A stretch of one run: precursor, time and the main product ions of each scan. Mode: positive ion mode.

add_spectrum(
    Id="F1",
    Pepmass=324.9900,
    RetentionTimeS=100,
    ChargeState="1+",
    mass_to_charge=[307.1537, 308.1826, 269.2093, 289.2115, 255.0923, 279.2394, 263.2604, 265.2531, 211.1874, 208.9719],
    rel_int=[1000, 265, 180, 126, 121, 98, 95, 91, 85, 75]
)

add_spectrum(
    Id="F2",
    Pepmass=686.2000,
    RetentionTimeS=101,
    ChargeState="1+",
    mass_to_charge=[431.0731, 429.0860, 430.0712, 669.3013, 674.3779, 357.1281, 343.1082, 668.4646, 341.1088, 355.0887],
    rel_int=[1000, 594, 339, 334, 324, 198, 178, 178, 139, 134]
)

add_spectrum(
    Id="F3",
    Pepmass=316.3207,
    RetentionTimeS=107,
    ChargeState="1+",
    mass_to_charge=[298.1445, 299.1184, 270.2934, 106.0573, 299.9808, 286.0360, 242.1520, 281.3352, 256.2666, 258.1975],
    rel_int=[1000, 711, 360, 146, 135, 129, 116, 111, 103, 102]
)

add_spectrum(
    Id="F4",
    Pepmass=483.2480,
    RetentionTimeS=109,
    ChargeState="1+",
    mass_to_charge=[415.1530, 465.1299, 466.2485, 474.1677, 227.1396, 439.2128, 474.9798, 199.0672, 464.4810, 171.1900],
    rel_int=[1000, 767, 222, 106, 89, 84, 75, 71, 61, 58]
)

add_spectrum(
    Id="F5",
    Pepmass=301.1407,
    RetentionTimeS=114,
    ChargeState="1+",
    mass_to_charge=[283.1174, 284.2144, 240.2339, 259.2557, 255.2106, 241.1469, 265.0056, 273.2128, 173.1599, 227.1528],
    rel_int=[1000, 507, 255, 221, 213, 210, 190, 186, 173, 136]
)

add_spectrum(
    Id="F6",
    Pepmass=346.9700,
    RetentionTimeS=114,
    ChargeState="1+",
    mass_to_charge=[108.0443, 329.0514, 269.9778, 254.0449, 311.0419, 109.0481, 239.0810],
    rel_int=[1000, 267, 69, 65, 64, 42, 42]
)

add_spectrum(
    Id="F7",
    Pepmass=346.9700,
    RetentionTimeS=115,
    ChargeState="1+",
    mass_to_charge=[329.0349, 107.9881, 330.1956, 287.2206, 338.7426, 233.1891, 311.1819, 303.2293, 305.1696, 239.2270],
    rel_int=[1000, 113, 108, 73, 64, 55, 51, 49, 42, 40]
)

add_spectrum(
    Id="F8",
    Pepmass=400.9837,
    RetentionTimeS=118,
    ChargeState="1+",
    mass_to_charge=[383.1873, 300.2088, 385.9278, 329.1723, 299.1674, 301.1432, 382.2292, 341.2050, 365.4004, 384.0798],
    rel_int=[1000, 268, 264, 224, 217, 217, 168, 164, 163, 153]
)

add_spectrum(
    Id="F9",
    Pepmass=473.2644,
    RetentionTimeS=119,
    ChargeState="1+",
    mass_to_charge=[455.3026, 456.2372, 431.0729, 429.2127, 413.0744, 464.0670, 417.2305, 416.2447, 371.1601, 437.3274],
    rel_int=[1000, 504, 384, 338, 262, 239, 162, 158, 116, 102]
)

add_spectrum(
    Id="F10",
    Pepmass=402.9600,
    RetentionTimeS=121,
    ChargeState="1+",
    mass_to_charge=[385.1392, 384.2604, 283.2087, 386.0834, 387.9301, 367.3590, 387.1458, 325.9932, 393.7861, 375.3674],
    rel_int=[1000, 470, 449, 443, 427, 192, 155, 99, 99, 90]
)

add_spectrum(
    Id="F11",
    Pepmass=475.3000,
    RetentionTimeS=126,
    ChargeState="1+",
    mass_to_charge=[419.1904, 416.2197, 457.2136, 363.1734, 458.1312, 415.2047, 419.9309, 465.9992, 439.3327],
    rel_int=[1000, 414, 195, 84, 74, 74, 31, 31, 31]
)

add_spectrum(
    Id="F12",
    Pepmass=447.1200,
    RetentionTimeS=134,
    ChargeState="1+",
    mass_to_charge=[361.0250, 343.0153, 149.0449, 359.0288, 119.0854, 429.0437, 151.0416, 341.0189, 360.0327, 261.0748],
    rel_int=[1000, 294, 269, 216, 204, 179, 155, 128, 117, 115]
)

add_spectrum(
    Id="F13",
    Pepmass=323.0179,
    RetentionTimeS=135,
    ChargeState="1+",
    mass_to_charge=[323.0182, 304.0235, 295.0231, 305.0273, 251.0340, 98.9841, 269.9792, 175.0022],
    rel_int=[1000, 94, 43, 34, 28, 12, 7, 6]
)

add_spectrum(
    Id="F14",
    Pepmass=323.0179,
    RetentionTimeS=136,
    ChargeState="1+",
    mass_to_charge=[305.1834, 306.1573, 287.1468, 263.0433, 288.0648, 304.1077, 210.9723, 212.8251, 279.1291, 261.2105],
    rel_int=[1000, 215, 160, 117, 116, 115, 68, 68, 51, 44]
)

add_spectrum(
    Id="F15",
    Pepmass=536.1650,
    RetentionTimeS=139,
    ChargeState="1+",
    mass_to_charge=[299.0613, 281.0508, 149.0447, 415.0359, 344.9762, 359.0284, 167.0553, 223.0634, 221.0838, 520.9170],
    rel_int=[1000, 619, 435, 327, 224, 147, 141, 94, 87, 70]
)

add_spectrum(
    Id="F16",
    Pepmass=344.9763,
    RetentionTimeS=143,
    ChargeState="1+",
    mass_to_charge=[327.0880, 328.7629, 326.1008, 301.1600, 313.2609],
    rel_int=[1000, 232, 133, 46, 38]
)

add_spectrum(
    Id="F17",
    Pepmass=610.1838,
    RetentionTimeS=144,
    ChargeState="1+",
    mass_to_charge=[355.0697, 285.0093, 221.0841, 299.0613, 149.0446, 239.0949, 281.0505, 400.9841, 415.0357, 418.9954],
    rel_int=[1000, 370, 239, 215, 137, 136, 136, 87, 84, 64]
)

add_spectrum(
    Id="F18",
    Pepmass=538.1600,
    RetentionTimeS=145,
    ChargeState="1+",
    mass_to_charge=[301.0584, 299.0611, 149.0447, 417.0337, 283.0479, 281.0504, 521.9176, 346.9729, 522.9136, 300.0620],
    rel_int=[1000, 927, 787, 701, 561, 485, 381, 314, 289, 273]
)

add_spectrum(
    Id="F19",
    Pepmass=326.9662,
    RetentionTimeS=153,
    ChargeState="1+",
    mass_to_charge=[326.9625, 98.9843, 174.9921, 233.0365, 308.0623, 285.0105, 133.0858, 153.0698, 268.9781, 311.9400],
    rel_int=[1000, 635, 169, 50, 49, 40, 28, 26, 24, 24]
)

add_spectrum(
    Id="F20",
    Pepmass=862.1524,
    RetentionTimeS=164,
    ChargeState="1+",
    mass_to_charge=[827.1997, 845.1907, 818.4851, 844.3248, 809.2241, 790.6524, 843.3545, 655.5488, 839.6652, 834.6693],
    rel_int=[1000, 833, 234, 226, 177, 119, 112, 91, 77, 76]
)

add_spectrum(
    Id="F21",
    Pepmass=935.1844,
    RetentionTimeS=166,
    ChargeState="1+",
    mass_to_charge=[595.2900, 917.3277, 896.8655, 914.0575, 505.1237, 918.3441, 675.7326, 774.0236, 900.3174, 848.3576],
    rel_int=[1000, 874, 786, 349, 255, 252, 245, 154, 151, 149]
)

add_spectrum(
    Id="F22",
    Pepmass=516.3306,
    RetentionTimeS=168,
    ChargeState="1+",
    mass_to_charge=[499.3145, 498.2465, 481.1997, 472.3963, 507.1438, 504.8664, 456.1544, 473.2576, 474.1008, 415.2095],
    rel_int=[1000, 978, 244, 220, 198, 188, 176, 162, 129, 127]
)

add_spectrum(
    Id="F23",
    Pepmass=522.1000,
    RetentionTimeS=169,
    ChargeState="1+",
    mass_to_charge=[522.1051, 504.0930, 184.0732, 505.1006, 108.0442, 503.9922, 486.0762, 503.0875, 462.9268, 480.9438],
    rel_int=[1000, 112, 50, 34, 19, 11, 11, 10, 9, 7]
)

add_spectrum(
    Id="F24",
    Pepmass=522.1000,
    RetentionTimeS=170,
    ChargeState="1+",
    mass_to_charge=[505.1258, 504.2596, 503.3719, 184.0594, 486.1862, 513.7275, 478.3570, 506.1823, 485.3332, 461.3419],
    rel_int=[1000, 796, 495, 146, 112, 73, 72, 59, 59, 55]
)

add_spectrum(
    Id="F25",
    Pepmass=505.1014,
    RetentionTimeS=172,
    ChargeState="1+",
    mass_to_charge=[108.0443, 505.1035, 486.1064, 412.0419, 487.0918, 266.0432, 121.0282, 395.0633, 396.0677, 323.0201],
    rel_int=[1000, 474, 182, 114, 77, 57, 48, 47, 42, 39]
)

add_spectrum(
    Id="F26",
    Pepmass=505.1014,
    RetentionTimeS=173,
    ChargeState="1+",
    mass_to_charge=[487.3577, 495.9797, 488.2174, 496.9755, 486.3647, 489.1186, 283.1257, 463.2589, 462.2213, 461.2214],
    rel_int=[1000, 487, 469, 317, 214, 195, 193, 163, 160, 156]
)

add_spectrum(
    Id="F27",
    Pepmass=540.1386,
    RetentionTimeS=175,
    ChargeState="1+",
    mass_to_charge=[522.0784, 523.1265, 507.1130, 531.8972, 504.1204, 283.0216, 496.2596, 281.2155, 284.2089, 524.1351],
    rel_int=[1000, 833, 216, 101, 70, 60, 55, 47, 46, 43]
)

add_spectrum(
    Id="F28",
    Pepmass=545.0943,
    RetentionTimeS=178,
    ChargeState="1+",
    mass_to_charge=[527.2611, 528.1748, 526.3127, 509.4107, 501.1592, 485.2884, 447.4143, 184.1546, 510.3831, 437.2234],
    rel_int=[1000, 707, 412, 231, 205, 193, 158, 151, 140, 135]
)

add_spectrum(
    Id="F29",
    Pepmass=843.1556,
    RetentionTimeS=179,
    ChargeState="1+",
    mass_to_charge=[412.0446, 411.0605, 808.1191],
    rel_int=[1000, 766, 370]
)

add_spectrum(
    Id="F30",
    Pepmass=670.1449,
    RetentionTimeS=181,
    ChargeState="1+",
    mass_to_charge=[412.0439, 238.0494, 635.1104, 654.9066, 377.7260, 282.8691, 144.9324, 105.0200, 323.1424, 297.2937],
    rel_int=[1000, 381, 216, 92, 42, 41, 41, 41, 40, 38]
)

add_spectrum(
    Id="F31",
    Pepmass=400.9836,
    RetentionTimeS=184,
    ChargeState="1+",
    mass_to_charge=[383.2502, 385.9549, 300.1236, 384.1192, 201.0364, 382.3255, 329.1566, 301.1762, 365.3223, 299.1744],
    rel_int=[1000, 638, 448, 291, 254, 211, 203, 193, 188, 154]
)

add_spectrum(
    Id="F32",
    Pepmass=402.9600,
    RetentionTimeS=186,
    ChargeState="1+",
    mass_to_charge=[385.1428, 387.9146, 385.9895, 283.1897, 386.9563, 384.1652, 324.9417, 359.1776, 347.3535, 329.1392],
    rel_int=[1000, 757, 471, 368, 333, 302, 151, 135, 128, 125]
)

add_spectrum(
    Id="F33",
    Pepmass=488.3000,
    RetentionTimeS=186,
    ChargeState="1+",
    mass_to_charge=[119.0853, 446.0743, 470.3452, 258.2620, 242.8112, 116.0908, 187.8197, 135.0793, 110.9189, 110.1250],
    rel_int=[1000, 272, 246, 236, 228, 215, 214, 214, 199, 199]
)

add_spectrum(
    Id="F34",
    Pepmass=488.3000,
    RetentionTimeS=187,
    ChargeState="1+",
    mass_to_charge=[470.2538, 415.2504, 471.2182, 444.1547, 446.1471, 480.2249, 479.3334, 428.0943, 401.0410, 453.2458],
    rel_int=[1000, 802, 514, 340, 252, 194, 140, 138, 129, 124]
)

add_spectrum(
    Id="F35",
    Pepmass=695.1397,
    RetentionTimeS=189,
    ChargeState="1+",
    mass_to_charge=[677.3977, 678.2180, 651.2376, 682.0534, 597.6343, 635.1655, 660.5143, 687.0354, 683.5400, 525.4082],
    rel_int=[1000, 723, 387, 245, 221, 183, 178, 176, 163, 152]
)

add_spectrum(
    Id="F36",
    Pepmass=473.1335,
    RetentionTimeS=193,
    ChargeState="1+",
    mass_to_charge=[413.0762, 395.0664, 431.0882, 119.0865, 365.0996, 383.1588, 405.9420, 254.8175, 238.2177, 267.1928],
    rel_int=[1000, 90, 74, 42, 39, 39, 37, 37, 36, 35]
)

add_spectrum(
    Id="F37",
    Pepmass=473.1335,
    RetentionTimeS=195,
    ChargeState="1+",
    mass_to_charge=[413.1303, 431.1114, 455.1024, 429.1705, 456.1315, 464.1616, 437.2476, 416.3661, 341.3050, 438.1636],
    rel_int=[1000, 957, 596, 218, 190, 166, 94, 52, 50, 47]
)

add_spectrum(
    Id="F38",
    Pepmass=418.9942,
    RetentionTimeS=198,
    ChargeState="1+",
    mass_to_charge=[401.0338, 363.1204, 402.1971, 403.0537, 275.1089, 127.1401, 293.1782, 383.2489, 359.1393, 265.2080],
    rel_int=[1000, 737, 274, 181, 124, 117, 104, 97, 62, 54]
)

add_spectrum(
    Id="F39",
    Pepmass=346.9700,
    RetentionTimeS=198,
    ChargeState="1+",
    mass_to_charge=[108.0443, 329.0511, 311.0413, 239.0812, 269.9782, 109.0475, 346.9696, 254.0453, 271.9557],
    rel_int=[1000, 314, 94, 81, 80, 73, 50, 35, 32]
)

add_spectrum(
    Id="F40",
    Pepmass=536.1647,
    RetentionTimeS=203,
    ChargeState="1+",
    mass_to_charge=[299.0612, 281.0506, 149.0447, 344.9759, 167.0551, 359.0280, 221.0840, 415.0355, 223.0631, 225.0425],
    rel_int=[1000, 622, 500, 376, 177, 131, 109, 103, 78, 70]
)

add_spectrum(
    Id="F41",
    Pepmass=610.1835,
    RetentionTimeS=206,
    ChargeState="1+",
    mass_to_charge=[355.0695, 285.0092, 221.0841, 299.0612, 239.0946, 149.0446, 281.0508, 415.0355, 400.9837, 418.9938],
    rel_int=[1000, 330, 254, 198, 147, 126, 113, 85, 81, 75]
)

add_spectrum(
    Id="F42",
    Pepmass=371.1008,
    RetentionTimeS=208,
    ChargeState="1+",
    mass_to_charge=[285.0093, 355.0696, 91.0574, 371.1005, 268.2634, 149.0444, 129.0546, 299.0614, 133.0856, 268.9763],
    rel_int=[1000, 359, 163, 143, 69, 68, 57, 56, 55, 55]
)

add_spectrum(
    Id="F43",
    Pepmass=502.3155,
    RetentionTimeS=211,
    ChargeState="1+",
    mass_to_charge=[485.2820, 484.2176, 361.2163, 415.1577, 466.1413, 493.4281, 467.2430, 281.0814, 496.0374, 459.3369],
    rel_int=[1000, 457, 282, 231, 113, 95, 94, 59, 50, 49]
)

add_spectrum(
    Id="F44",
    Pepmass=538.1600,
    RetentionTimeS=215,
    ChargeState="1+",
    mass_to_charge=[301.0585, 299.0612, 149.0447, 417.0339, 283.0479, 281.0507, 521.9179, 300.0620, 346.9738, 460.9506],
    rel_int=[1000, 846, 632, 581, 567, 473, 405, 399, 327, 298]
)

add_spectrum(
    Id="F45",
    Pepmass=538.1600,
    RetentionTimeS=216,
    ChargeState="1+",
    mass_to_charge=[521.1188, 505.0953, 520.1469, 283.0311, 280.9936, 521.8674, 281.9887],
    rel_int=[1000, 370, 116, 99, 83, 58, 50]
)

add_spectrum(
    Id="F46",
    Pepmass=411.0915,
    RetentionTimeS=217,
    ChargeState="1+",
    mass_to_charge=[274.9647, 393.2148, 369.1660, 394.2655, 383.3752, 374.9871, 351.1472, 402.2966, 243.2087, 325.9773],
    rel_int=[1000, 598, 341, 325, 97, 85, 83, 82, 80, 80]
)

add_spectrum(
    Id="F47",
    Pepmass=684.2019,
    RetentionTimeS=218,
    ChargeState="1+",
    mass_to_charge=[359.0279, 355.0692, 341.0169, 221.0840, 225.0423, 429.0878, 149.0446, 285.0096, 239.0947, 299.0608],
    rel_int=[1000, 480, 462, 337, 232, 223, 218, 192, 165, 159]
)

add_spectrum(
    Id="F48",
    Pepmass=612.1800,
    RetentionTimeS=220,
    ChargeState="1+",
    mass_to_charge=[357.0673, 355.0698, 356.0701, 285.0095, 287.0063, 221.0841, 149.0447, 301.0587, 299.0609, 239.0951],
    rel_int=[1000, 562, 396, 316, 241, 230, 187, 161, 151, 135]
)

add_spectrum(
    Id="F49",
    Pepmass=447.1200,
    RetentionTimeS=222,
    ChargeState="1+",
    mass_to_charge=[361.0253, 343.0155, 149.0442, 128.9530, 174.9376, 360.0287, 359.0291, 91.0570, 167.0547, 326.9850],
    rel_int=[1000, 415, 287, 182, 158, 151, 131, 92, 89, 87]
)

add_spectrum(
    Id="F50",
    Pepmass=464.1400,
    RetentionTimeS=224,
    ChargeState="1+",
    mass_to_charge=[404.9406, 128.9534, 158.9630, 405.6924, 422.9504, 184.8887, 303.0938, 217.1198, 382.0499, 207.2048],
    rel_int=[1000, 527, 228, 169, 160, 134, 122, 120, 119, 118]
)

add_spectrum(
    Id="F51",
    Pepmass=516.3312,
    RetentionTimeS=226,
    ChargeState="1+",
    mass_to_charge=[499.2323, 498.2156, 430.8163, 379.8646, 481.1804, 380.8469, 507.0870, 472.0441, 512.5014, 494.4922],
    rel_int=[1000, 874, 400, 393, 392, 362, 261, 237, 231, 221]
)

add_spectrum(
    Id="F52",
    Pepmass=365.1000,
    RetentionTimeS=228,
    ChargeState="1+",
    mass_to_charge=[347.1909, 329.0037, 203.1031, 185.0308, 348.2151, 319.1693, 228.9992, 305.2086, 247.2690, 356.8429],
    rel_int=[1000, 442, 304, 300, 151, 121, 118, 80, 66, 65]
)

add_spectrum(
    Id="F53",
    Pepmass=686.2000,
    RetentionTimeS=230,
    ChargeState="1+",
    mass_to_charge=[431.0827, 429.0940, 430.1273, 355.0507, 357.1062, 668.2939, 342.9976, 340.9785, 356.0804, 669.2421],
    rel_int=[1000, 389, 239, 166, 95, 78, 76, 63, 58, 44]
)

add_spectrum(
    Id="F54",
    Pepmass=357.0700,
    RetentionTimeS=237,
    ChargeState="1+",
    mass_to_charge=[339.2345, 268.9988, 348.6665, 245.1029, 266.9606, 340.2225, 227.0995, 297.1350, 341.0397, 311.1145],
    rel_int=[1000, 421, 325, 186, 180, 128, 123, 108, 95, 82]
)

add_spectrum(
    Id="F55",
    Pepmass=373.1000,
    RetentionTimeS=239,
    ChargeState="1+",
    mass_to_charge=[357.0613, 355.1179, 356.1636, 187.0731],
    rel_int=[1000, 243, 117, 69]
)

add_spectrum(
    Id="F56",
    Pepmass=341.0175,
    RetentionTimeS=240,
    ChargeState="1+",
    mass_to_charge=[323.1552, 326.0013, 322.2768, 324.1724, 285.2512, 283.1797, 325.0511, 163.1086, 221.1638, 132.8712],
    rel_int=[1000, 289, 222, 175, 126, 125, 124, 122, 117, 102]
)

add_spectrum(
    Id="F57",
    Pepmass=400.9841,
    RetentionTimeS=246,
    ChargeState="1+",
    mass_to_charge=[383.2279, 300.1536, 386.0152, 371.1076, 392.8255, 341.0531, 299.1363, 301.1173, 201.1156, 382.3551],
    rel_int=[1000, 793, 574, 517, 496, 486, 486, 307, 283, 181]
)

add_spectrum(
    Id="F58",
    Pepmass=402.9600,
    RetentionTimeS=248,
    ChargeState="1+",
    mass_to_charge=[385.2098, 387.9413, 386.0899, 283.2724, 384.2181, 387.0032, 394.0045, 375.1584, 343.2370, 342.2135],
    rel_int=[1000, 516, 378, 377, 340, 234, 139, 133, 106, 102]
)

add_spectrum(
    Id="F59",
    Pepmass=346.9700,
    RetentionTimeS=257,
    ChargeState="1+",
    mass_to_charge=[108.0442, 329.0510, 269.9758, 239.0811, 311.0403, 151.0724, 254.0437, 271.9569, 109.0470, 346.9748],
    rel_int=[1000, 394, 96, 82, 80, 63, 54, 51, 45, 43]
)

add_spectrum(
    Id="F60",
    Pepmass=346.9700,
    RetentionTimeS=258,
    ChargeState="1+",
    mass_to_charge=[329.0779, 338.2871, 108.0689, 330.1767, 239.1297, 328.1042, 311.2652, 317.1917, 301.2347, 331.0263],
    rel_int=[1000, 140, 138, 108, 103, 89, 82, 70, 61, 50]
)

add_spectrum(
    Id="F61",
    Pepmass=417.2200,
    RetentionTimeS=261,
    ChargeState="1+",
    mass_to_charge=[119.0167, 399.2234, 400.9846, 120.0180, 387.1702, 400.1509, 297.1660, 373.3492, 408.7437, 381.1251],
    rel_int=[1000, 739, 641, 581, 454, 369, 244, 192, 172, 164]
)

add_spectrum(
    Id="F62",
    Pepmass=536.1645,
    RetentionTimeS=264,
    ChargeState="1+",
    mass_to_charge=[299.0614, 281.0508, 149.0447, 415.0359, 344.9761, 167.0552, 359.0280, 221.0843, 223.0633, 341.0169],
    rel_int=[1000, 578, 441, 338, 246, 147, 141, 96, 89, 67]
)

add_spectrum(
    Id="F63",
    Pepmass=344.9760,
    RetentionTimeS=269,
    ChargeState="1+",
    mass_to_charge=[327.1033, 328.1598, 328.9255, 326.1449, 315.0557, 309.1594],
    rel_int=[1000, 333, 199, 112, 49, 39]
)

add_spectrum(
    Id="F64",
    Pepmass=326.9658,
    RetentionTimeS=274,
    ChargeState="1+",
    mass_to_charge=[326.9629, 133.0858, 98.9842, 221.1016, 174.9922, 133.0496, 177.1119, 310.1549, 309.1543, 134.0894],
    rel_int=[1000, 423, 233, 72, 65, 58, 45, 44, 42, 31]
)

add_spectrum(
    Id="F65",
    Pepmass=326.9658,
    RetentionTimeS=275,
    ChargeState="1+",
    mass_to_charge=[309.1406, 250.9758, 221.0779, 133.0263, 310.1273, 177.0781, 89.0770, 239.0851, 308.0661, 175.0347],
    rel_int=[1000, 648, 315, 303, 203, 142, 83, 67, 58, 51]
)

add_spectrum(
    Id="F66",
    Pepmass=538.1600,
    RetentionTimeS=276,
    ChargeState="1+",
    mass_to_charge=[301.0584, 299.0613, 149.0447, 283.0479, 281.0507, 300.0620, 346.9737, 167.0551, 521.9174, 282.0509],
    rel_int=[1000, 940, 804, 612, 573, 444, 442, 314, 247, 239]
)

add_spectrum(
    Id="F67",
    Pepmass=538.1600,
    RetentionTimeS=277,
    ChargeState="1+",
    mass_to_charge=[521.1572, 505.1237, 283.0921, 520.2283, 281.0219, 282.0204],
    rel_int=[1000, 398, 109, 91, 90, 47]
)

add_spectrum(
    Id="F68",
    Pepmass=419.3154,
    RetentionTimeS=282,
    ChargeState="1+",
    mass_to_charge=[401.1385, 402.2145, 363.1728, 275.1120, 389.2294, 127.0682, 403.0122, 293.1906, 359.2570, 324.9530],
    rel_int=[1000, 604, 562, 495, 400, 275, 130, 122, 87, 63]
)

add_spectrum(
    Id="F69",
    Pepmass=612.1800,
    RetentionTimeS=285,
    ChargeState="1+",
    mass_to_charge=[357.0668, 355.0691, 356.0695, 285.0090, 221.0837, 287.0063, 149.0447, 299.0611, 301.0572, 239.0949],
    rel_int=[1000, 659, 409, 357, 285, 231, 195, 191, 186, 148]
)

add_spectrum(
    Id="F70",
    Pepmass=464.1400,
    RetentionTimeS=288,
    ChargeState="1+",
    mass_to_charge=[404.9406, 322.8248, 446.0012, 180.8945, 164.9192, 306.8488, 453.7124, 401.1553, 98.9639, 325.1635],
    rel_int=[1000, 748, 374, 291, 169, 166, 128, 124, 121, 117]
)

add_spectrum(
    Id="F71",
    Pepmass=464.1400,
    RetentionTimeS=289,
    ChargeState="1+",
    mass_to_charge=[447.1775, 446.1314, 455.4761, 429.2672, 453.0778, 428.3264, 420.5039, 404.1840, 405.2872, 458.3653],
    rel_int=[1000, 632, 142, 137, 77, 71, 49, 49, 47, 46]
)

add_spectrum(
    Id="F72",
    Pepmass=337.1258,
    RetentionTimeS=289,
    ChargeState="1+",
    mass_to_charge=[337.1257, 318.2639, 206.9019, 151.0723, 277.1394, 139.0718, 122.0805, 284.0596, 316.1063, 149.8348],
    rel_int=[1000, 49, 16, 15, 14, 13, 12, 12, 11, 10]
)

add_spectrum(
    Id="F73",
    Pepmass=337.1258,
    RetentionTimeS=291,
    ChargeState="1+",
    mass_to_charge=[319.2068, 320.2282, 301.1428, 309.2134, 307.2323, 277.2228, 295.2064, 265.2105, 291.2282, 281.1608],
    rel_int=[1000, 337, 199, 139, 99, 94, 89, 89, 84, 66]
)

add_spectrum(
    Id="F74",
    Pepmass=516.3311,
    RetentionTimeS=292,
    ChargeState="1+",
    mass_to_charge=[499.3563, 498.2800, 507.3222, 481.2982, 480.5868, 379.9544, 488.2840, 460.2988, 473.2040, 472.2205],
    rel_int=[1000, 896, 483, 386, 164, 143, 140, 116, 98, 94]
)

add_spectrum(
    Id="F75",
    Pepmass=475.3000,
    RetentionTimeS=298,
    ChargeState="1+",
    mass_to_charge=[419.2090, 457.3146, 363.2267, 458.3396, 416.2364, 445.3050, 466.6885],
    rel_int=[1000, 143, 112, 91, 86, 51, 46]
)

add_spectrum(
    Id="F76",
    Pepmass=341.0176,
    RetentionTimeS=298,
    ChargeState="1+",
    mass_to_charge=[341.0172, 324.9864, 91.0574, 322.2497, 163.0722, 103.0388, 95.0858, 114.0912, 171.1481, 179.0671],
    rel_int=[1000, 511, 208, 54, 52, 25, 24, 20, 20, 18]
)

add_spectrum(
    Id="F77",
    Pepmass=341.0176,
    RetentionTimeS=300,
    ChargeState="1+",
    mass_to_charge=[323.1531, 322.1753, 326.0012, 324.2330, 325.0074, 281.2799, 276.9759, 251.0752, 265.2885, 295.1543],
    rel_int=[1000, 272, 234, 173, 161, 105, 95, 91, 82, 72]
)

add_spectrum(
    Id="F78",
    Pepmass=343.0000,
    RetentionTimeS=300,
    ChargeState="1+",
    mass_to_charge=[326.9887, 325.9868, 325.2188, 313.0040, 91.0574, 326.9576, 240.2314, 325.0407, 325.0965, 151.0727],
    rel_int=[1000, 971, 826, 735, 683, 558, 549, 439, 302, 261]
)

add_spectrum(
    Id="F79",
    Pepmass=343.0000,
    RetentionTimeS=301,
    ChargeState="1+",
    mass_to_charge=[326.9559, 325.1643, 312.9797, 240.2056, 326.1885, 324.2897, 243.1008, 296.2417, 297.0933, 328.0167],
    rel_int=[1000, 618, 334, 313, 173, 129, 128, 89, 87, 40]
)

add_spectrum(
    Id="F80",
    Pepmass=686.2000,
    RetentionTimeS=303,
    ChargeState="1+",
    mass_to_charge=[431.0523, 429.0516, 430.0624, 343.0936, 674.3086, 340.9585, 355.0979, 668.3798, 357.1102, 669.3509],
    rel_int=[1000, 532, 334, 174, 171, 134, 129, 117, 113, 78]
)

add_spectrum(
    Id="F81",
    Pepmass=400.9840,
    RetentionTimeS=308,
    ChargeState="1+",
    mass_to_charge=[400.9839, 264.0053, 280.8121, 163.0724, 164.9201, 278.8140, 384.9518, 201.1129, 369.7464, 111.0444],
    rel_int=[1000, 45, 34, 20, 12, 12, 12, 10, 8, 8]
)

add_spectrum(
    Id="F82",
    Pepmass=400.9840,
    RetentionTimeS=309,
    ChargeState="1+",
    mass_to_charge=[383.2052, 300.1418, 384.1851, 386.0089, 371.1974, 358.9643, 382.2400, 299.1625, 379.7097, 365.2938],
    rel_int=[1000, 527, 321, 285, 248, 210, 209, 207, 199, 174]
)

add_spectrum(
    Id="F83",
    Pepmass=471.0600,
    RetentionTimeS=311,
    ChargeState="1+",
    mass_to_charge=[336.9833, 259.9857, 241.0010, 222.9905, 174.9696, 357.0632, 353.9726, 192.9802, 211.0056, 395.8572],
    rel_int=[1000, 941, 820, 667, 537, 485, 414, 325, 296, 291]
)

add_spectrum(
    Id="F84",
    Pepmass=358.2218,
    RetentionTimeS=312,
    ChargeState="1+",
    mass_to_charge=[300.8768, 298.8814, 280.8706, 299.8749, 265.8570, 318.8872, 186.8844, 282.8637, 288.0065, 282.9046],
    rel_int=[1000, 381, 217, 178, 175, 154, 131, 129, 121, 118]
)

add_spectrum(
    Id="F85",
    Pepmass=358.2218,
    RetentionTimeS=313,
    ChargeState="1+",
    mass_to_charge=[341.0702, 340.1427, 263.8276, 348.8416, 299.1521, 238.0461, 264.9738, 341.9939, 312.2120, 316.9472],
    rel_int=[1000, 978, 195, 158, 158, 153, 147, 127, 118, 113]
)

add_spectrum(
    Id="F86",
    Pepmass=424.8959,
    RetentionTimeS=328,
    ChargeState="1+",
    mass_to_charge=[158.9067, 407.0803, 406.0778, 330.8934, 311.0119, 383.8803, 415.7543, 389.0549, 408.0085],
    rel_int=[1000, 267, 164, 99, 81, 56, 46, 45, 45]
)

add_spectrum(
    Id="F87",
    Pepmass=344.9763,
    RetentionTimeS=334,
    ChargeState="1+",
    mass_to_charge=[327.1065, 328.9367, 326.1541, 328.1097, 250.8509, 315.0641, 285.1904, 309.2198, 303.9735, 301.1066],
    rel_int=[1000, 238, 214, 191, 123, 48, 42, 42, 35, 35]
)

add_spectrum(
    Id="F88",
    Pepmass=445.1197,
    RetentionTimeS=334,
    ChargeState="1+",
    mass_to_charge=[398.8556, 158.9639, 359.0280, 341.0176, 304.8690, 149.0448, 380.8450, 345.9378, 327.8844, 251.9510],
    rel_int=[1000, 980, 828, 352, 291, 274, 202, 168, 167, 116]
)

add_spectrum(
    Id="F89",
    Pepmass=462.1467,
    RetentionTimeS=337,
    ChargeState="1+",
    mass_to_charge=[291.9384, 402.9630, 362.9083, 444.0262, 404.9425, 386.8768, 309.9487, 385.9251, 367.9194, 420.9719],
    rel_int=[1000, 996, 727, 612, 443, 388, 279, 267, 229, 210]
)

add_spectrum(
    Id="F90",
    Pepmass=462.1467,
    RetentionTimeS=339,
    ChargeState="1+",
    mass_to_charge=[445.0438, 367.9108, 444.0209, 420.8951, 385.8591, 347.9558, 445.7579, 438.9110, 427.0891, 119.1394],
    rel_int=[1000, 416, 354, 241, 98, 64, 60, 57, 55, 55]
)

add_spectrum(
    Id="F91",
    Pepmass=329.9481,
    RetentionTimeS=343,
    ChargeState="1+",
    mass_to_charge=[312.0373, 288.8924, 311.1808, 312.9244, 321.2709, 306.9543, 253.0608, 254.0194, 320.2286, 252.0501],
    rel_int=[1000, 335, 271, 174, 90, 47, 38, 37, 37, 35]
)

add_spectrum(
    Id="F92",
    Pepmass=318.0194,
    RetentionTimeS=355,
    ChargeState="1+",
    mass_to_charge=[300.2106, 301.1273, 151.1490, 270.2884, 255.0952, 283.1016, 204.0603, 282.2603, 195.1892, 276.9485],
    rel_int=[1000, 332, 103, 84, 65, 63, 48, 43, 39, 38]
)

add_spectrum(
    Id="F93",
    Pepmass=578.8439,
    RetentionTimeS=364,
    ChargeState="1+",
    mass_to_charge=[561.2560, 562.1342, 158.9071, 560.4111, 465.0311, 569.6382, 537.9199, 563.1534, 570.3218, 543.2186],
    rel_int=[1000, 764, 663, 455, 399, 193, 190, 148, 124, 113]
)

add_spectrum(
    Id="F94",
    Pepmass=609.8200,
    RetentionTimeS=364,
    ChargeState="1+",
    mass_to_charge=[285.0092, 355.0696, 221.0842, 299.0612, 149.0447, 281.0506, 239.0945, 400.9849, 91.0575, 418.9938],
    rel_int=[1000, 837, 445, 418, 322, 232, 214, 174, 158, 156]
)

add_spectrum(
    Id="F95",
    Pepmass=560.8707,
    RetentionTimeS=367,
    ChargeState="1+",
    mass_to_charge=[543.1779, 158.9225, 543.9255, 447.0743, 542.3047, 519.9870, 531.4341, 466.8567, 525.1918, 517.3294],
    rel_int=[1000, 724, 602, 560, 249, 243, 207, 186, 175, 147]
)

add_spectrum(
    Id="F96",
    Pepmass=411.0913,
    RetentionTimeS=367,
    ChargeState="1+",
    mass_to_charge=[293.9344, 317.8586, 311.9454, 296.9961, 205.9570, 394.0804, 327.0785, 315.0067, 199.9476, 133.0646],
    rel_int=[1000, 357, 329, 301, 290, 289, 268, 244, 241, 238]
)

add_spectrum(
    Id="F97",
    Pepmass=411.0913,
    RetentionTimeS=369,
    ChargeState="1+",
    mass_to_charge=[393.2360, 369.8820, 297.0412, 394.1450, 369.0804, 350.9826, 387.8503, 317.0049, 381.2110, 367.1516],
    rel_int=[1000, 612, 521, 439, 262, 171, 125, 97, 94, 92]
)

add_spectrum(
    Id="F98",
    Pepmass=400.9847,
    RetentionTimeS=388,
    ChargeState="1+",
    mass_to_charge=[383.1893, 195.0490, 385.9643, 384.1649, 371.2536, 300.1371, 269.0632, 365.1616, 382.4395, 299.2066],
    rel_int=[1000, 314, 282, 218, 218, 179, 163, 148, 132, 122]
)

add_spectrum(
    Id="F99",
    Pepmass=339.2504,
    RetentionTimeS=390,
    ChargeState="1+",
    mass_to_charge=[269.1594, 211.0898, 321.1446, 225.1234, 165.0698, 279.1935, 322.0911, 293.1429, 209.1434, 233.0940],
    rel_int=[1000, 645, 548, 265, 160, 111, 108, 106, 74, 70]
)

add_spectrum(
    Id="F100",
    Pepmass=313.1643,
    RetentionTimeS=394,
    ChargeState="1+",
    mass_to_charge=[195.0905, 295.0591, 255.1089, 237.1250, 271.1335],
    rel_int=[1000, 331, 182, 39, 31]
)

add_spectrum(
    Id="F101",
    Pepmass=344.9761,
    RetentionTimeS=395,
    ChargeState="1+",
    mass_to_charge=[327.1138, 326.0814, 328.9731, 328.1474, 250.9255, 285.1298, 315.0264, 299.0627, 301.1596, 309.1819],
    rel_int=[1000, 237, 137, 117, 88, 49, 47, 45, 45, 41]
)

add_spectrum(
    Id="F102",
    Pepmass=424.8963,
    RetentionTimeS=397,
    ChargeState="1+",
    mass_to_charge=[158.9259, 407.1332, 406.1595, 311.0164, 383.7757, 408.0836, 330.8154, 389.1419, 310.0742, 350.1781],
    rel_int=[1000, 561, 406, 145, 143, 115, 96, 50, 49, 47]
)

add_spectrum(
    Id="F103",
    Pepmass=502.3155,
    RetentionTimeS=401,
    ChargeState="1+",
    mass_to_charge=[121.0283, 485.1260, 158.9647, 133.0647, 133.0855, 385.8834, 119.0852, 361.2672, 384.9314, 298.3638],
    rel_int=[1000, 881, 699, 638, 636, 594, 569, 439, 422, 421]
)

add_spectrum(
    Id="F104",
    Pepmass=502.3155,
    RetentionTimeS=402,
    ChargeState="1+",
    mass_to_charge=[485.1922, 460.8988, 461.8830, 484.1862, 361.2129, 493.4224, 480.0216, 415.1629, 478.9220, 407.8459],
    rel_int=[1000, 622, 520, 427, 321, 237, 146, 141, 119, 105]
)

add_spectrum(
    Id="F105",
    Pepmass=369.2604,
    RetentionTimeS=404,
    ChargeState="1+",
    mass_to_charge=[299.1319, 255.1118, 351.1667, 165.0584, 209.0459, 195.0511, 327.0775, 280.9235, 352.1186, 323.1545],
    rel_int=[1000, 854, 263, 220, 214, 210, 93, 88, 74, 74]
)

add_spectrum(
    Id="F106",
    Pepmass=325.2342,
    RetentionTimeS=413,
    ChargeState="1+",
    mass_to_charge=[255.0991, 211.0800, 307.1228, 209.0351, 165.0437, 279.1304, 233.1760],
    rel_int=[1000, 346, 115, 78, 60, 48, 37]
)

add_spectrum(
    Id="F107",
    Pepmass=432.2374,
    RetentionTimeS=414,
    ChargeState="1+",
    mass_to_charge=[415.2035, 320.8945, 414.1465, 322.8713, 343.9911, 322.0011, 318.8886, 397.1590, 402.2301, 339.1165],
    rel_int=[1000, 668, 429, 392, 161, 127, 96, 85, 82, 77]
)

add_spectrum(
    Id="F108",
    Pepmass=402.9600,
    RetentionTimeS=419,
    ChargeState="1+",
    mass_to_charge=[402.9577, 344.9767, 283.2633, 345.9766, 386.9305, 384.0583, 385.0586, 195.0798, 135.0806, 284.2660],
    rel_int=[1000, 104, 76, 64, 59, 42, 33, 30, 17, 17]
)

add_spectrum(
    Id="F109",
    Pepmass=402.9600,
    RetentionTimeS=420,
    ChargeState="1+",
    mass_to_charge=[385.1858, 384.4740, 386.0578, 387.9058, 283.2317, 289.0779, 386.9214, 308.8904, 361.9938, 367.2159],
    rel_int=[1000, 476, 417, 366, 261, 203, 137, 135, 105, 98]
)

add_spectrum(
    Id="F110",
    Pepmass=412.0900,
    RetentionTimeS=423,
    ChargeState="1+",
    mass_to_charge=[394.2847, 395.1137, 323.2022, 329.9728, 298.0083, 393.3636, 403.0055, 377.1793, 370.9633, 368.2144],
    rel_int=[1000, 933, 440, 415, 226, 211, 162, 162, 143, 119]
)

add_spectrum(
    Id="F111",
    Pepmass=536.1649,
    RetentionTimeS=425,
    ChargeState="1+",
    mass_to_charge=[299.0614, 281.0508, 149.0448, 344.9764, 167.0553, 520.9178, 359.0280, 415.0361, 221.0845, 223.0634],
    rel_int=[1000, 568, 488, 337, 175, 145, 126, 114, 105, 78]
)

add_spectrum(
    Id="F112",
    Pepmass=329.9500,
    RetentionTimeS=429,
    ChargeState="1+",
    mass_to_charge=[312.0995, 311.2113, 313.0695, 288.8432, 320.8270, 270.1400, 254.0899, 269.1519, 295.0860, 283.2377],
    rel_int=[1000, 791, 710, 437, 94, 73, 72, 71, 70, 66]
)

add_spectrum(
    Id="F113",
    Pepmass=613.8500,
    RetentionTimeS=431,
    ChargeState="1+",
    mass_to_charge=[572.8401, 596.1357, 357.1047, 590.8914, 595.4175, 358.0516, 596.8986, 597.6022, 356.1583, 499.1878],
    rel_int=[1000, 421, 249, 205, 162, 154, 143, 112, 89, 80]
)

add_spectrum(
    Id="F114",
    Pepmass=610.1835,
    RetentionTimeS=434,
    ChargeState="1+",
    mass_to_charge=[355.0697, 285.0093, 221.0843, 299.0616, 239.0947, 281.0510, 149.0448, 400.9849, 415.0350, 344.9761],
    rel_int=[1000, 375, 251, 207, 141, 139, 118, 83, 83, 73]
)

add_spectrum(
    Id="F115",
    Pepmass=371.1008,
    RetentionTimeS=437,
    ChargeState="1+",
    mass_to_charge=[355.0301, 353.1542, 259.1254, 301.1273, 354.1612, 268.1888, 300.1639, 325.1246],
    rel_int=[1000, 274, 108, 50, 42, 42, 39, 33]
)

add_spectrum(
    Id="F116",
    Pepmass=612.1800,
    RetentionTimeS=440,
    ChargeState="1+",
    mass_to_charge=[357.0673, 355.0690, 356.0700, 221.0840, 285.0089, 287.0059, 299.0626, 149.0448, 239.0952, 301.0589],
    rel_int=[1000, 620, 358, 344, 316, 312, 200, 197, 183, 182]
)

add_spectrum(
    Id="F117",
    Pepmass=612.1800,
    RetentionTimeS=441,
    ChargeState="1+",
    mass_to_charge=[357.0427, 355.0401, 595.0165, 594.1669, 356.0388, 498.0818, 596.0753, 570.8166, 600.6979, 373.1843],
    rel_int=[1000, 572, 508, 423, 301, 175, 144, 113, 113, 80]
)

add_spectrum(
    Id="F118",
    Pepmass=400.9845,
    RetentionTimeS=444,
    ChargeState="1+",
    mass_to_charge=[383.1842, 386.0019, 371.1743, 382.2641, 281.1465, 384.1889, 300.2380, 365.1871, 355.1850, 311.3229],
    rel_int=[1000, 258, 204, 201, 145, 138, 137, 122, 115, 103]
)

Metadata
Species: Homo sapiens
MS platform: LTQ Orbitrap Velos
Preparation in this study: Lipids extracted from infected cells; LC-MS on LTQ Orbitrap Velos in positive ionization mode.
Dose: MOI 5
Time: 0 h post-infection
Treatment: icSARS-CoV delta ORF6 mutant infection
Material: cells
Strain: 2B4
Method: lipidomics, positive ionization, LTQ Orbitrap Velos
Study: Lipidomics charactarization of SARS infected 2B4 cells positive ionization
